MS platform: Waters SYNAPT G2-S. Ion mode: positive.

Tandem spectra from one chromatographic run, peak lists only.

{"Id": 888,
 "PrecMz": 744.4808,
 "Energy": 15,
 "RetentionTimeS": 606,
 "peaks": [[678.3937, 100], [741.7614, 71], [591.3583, 70], [360.2046, 69], [184.0752, 65], [742.7006, 64], [549.3238, 62], [606.3929, 59], [690.1847, 58], [552.4639, 57], [706.4327, 56], [701.7603, 54], [403.2420, 52], [481.3104, 50]]}

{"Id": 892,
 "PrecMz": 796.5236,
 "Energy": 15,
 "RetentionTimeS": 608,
 "peaks": [[796.5230, 100], [737.4492, 56], [738.4552, 24], [739.4529, 7], [184.0732, 6], [575.5032, 4], [739.4674, 3], [664.4233, 2], [162.9557, 2], [786.5808, 2], [589.9547, 2], [125.0026, 2], [86.0965, 2]]}

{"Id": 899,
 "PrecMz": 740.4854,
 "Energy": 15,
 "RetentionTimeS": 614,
 "peaks": [[681.0204, 100], [723.4683, 83], [513.6597, 82], [731.9704, 79], [89.0588, 78], [528.3028, 78], [674.1968, 72], [321.8643, 71], [726.8524, 67], [507.8954, 66], [599.5049, 66], [731.9471, 66], [313.2726, 65], [494.3044, 65]]}

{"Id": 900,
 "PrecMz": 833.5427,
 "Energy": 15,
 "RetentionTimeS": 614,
 "peaks": [[89.0594, 100], [474.4813, 99], [651.5212, 95], [833.5461, 90], [184.0755, 90], [811.4976, 89], [765.0961, 85], [713.4595, 81], [694.0873, 77], [184.0699, 75], [591.3653, 74], [571.8481, 71], [336.2058, 69], [754.4736, 68]]}

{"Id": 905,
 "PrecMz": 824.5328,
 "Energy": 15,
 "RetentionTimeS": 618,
 "peaks": [[767.5084, 100], [824.5327, 95], [765.4606, 82], [676.0846, 67], [765.4771, 66], [767.4794, 65], [769.0590, 64], [764.4627, 62], [430.7892, 61], [679.9440, 61], [818.5071, 58], [598.3814, 54], [804.4879, 53], [554.9040, 53]]}

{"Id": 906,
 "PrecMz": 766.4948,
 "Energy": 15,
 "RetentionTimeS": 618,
 "peaks": [[184.0739, 100], [758.5646, 30], [672.1922, 17], [766.4849, 16], [759.5858, 16], [597.4835, 16], [747.4604, 15], [520.6345, 13], [647.2798, 13], [658.5660, 13], [746.4508, 11], [640.7375, 11], [675.4112, 11], [716.4344, 11]]}

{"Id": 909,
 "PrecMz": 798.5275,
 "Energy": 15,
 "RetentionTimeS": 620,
 "peaks": [[798.5256, 100], [738.4532, 68], [739.4629, 29], [740.4503, 24], [739.4442, 23], [737.4498, 11], [184.0724, 11], [738.4351, 11], [796.5272, 8], [740.4711, 7], [125.0004, 6], [576.4990, 6], [706.9222, 6], [89.0593, 6]]}

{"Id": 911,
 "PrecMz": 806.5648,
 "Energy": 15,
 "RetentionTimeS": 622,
 "peaks": [[806.5670, 100], [184.0729, 79], [623.4992, 47], [797.0732, 17], [598.4072, 14], [86.0973, 14], [732.9420, 14], [776.4928, 14], [603.5306, 13], [780.5443, 13], [748.4929, 11], [747.4976, 11], [747.4822, 11], [695.0851, 11]]}

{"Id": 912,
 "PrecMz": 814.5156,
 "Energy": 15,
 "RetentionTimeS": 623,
 "peaks": [[814.5154, 100], [184.0740, 87], [780.5560, 17], [86.0969, 14], [742.8093, 12], [804.8192, 9], [784.4865, 9], [581.8640, 8], [781.5508, 8], [812.7501, 8], [785.7573, 8], [729.1255, 8], [693.1338, 8], [636.0630, 8]]}

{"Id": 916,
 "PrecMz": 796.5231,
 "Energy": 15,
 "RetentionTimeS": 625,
 "peaks": [[796.5215, 100], [737.4518, 62], [184.0745, 22], [739.4553, 18], [738.4601, 17], [738.4470, 15], [794.9991, 8], [575.5067, 6], [716.4373, 5], [782.4982, 5], [771.1046, 5], [776.4847, 5], [778.5004, 5], [782.2495, 4]]}

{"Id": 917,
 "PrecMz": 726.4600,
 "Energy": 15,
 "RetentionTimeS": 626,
 "peaks": [[542.4929, 100], [716.1473, 66], [726.4518, 65], [564.0085, 64], [413.9948, 57], [543.4847, 52], [666.4844, 51], [665.4149, 51], [674.6163, 49], [659.4042, 48], [709.4404, 47], [523.8066, 44], [603.7839, 44], [677.0380, 44]]}

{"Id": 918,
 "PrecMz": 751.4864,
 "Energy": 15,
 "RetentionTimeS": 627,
 "peaks": [[740.9592, 100], [751.4888, 89], [645.5198, 60], [730.4539, 58], [621.1422, 57], [739.3693, 55], [647.6432, 54], [213.1086, 49], [391.9755, 47], [739.1041, 47], [383.2169, 45], [582.7029, 45], [730.0857, 44], [607.3744, 43]]}
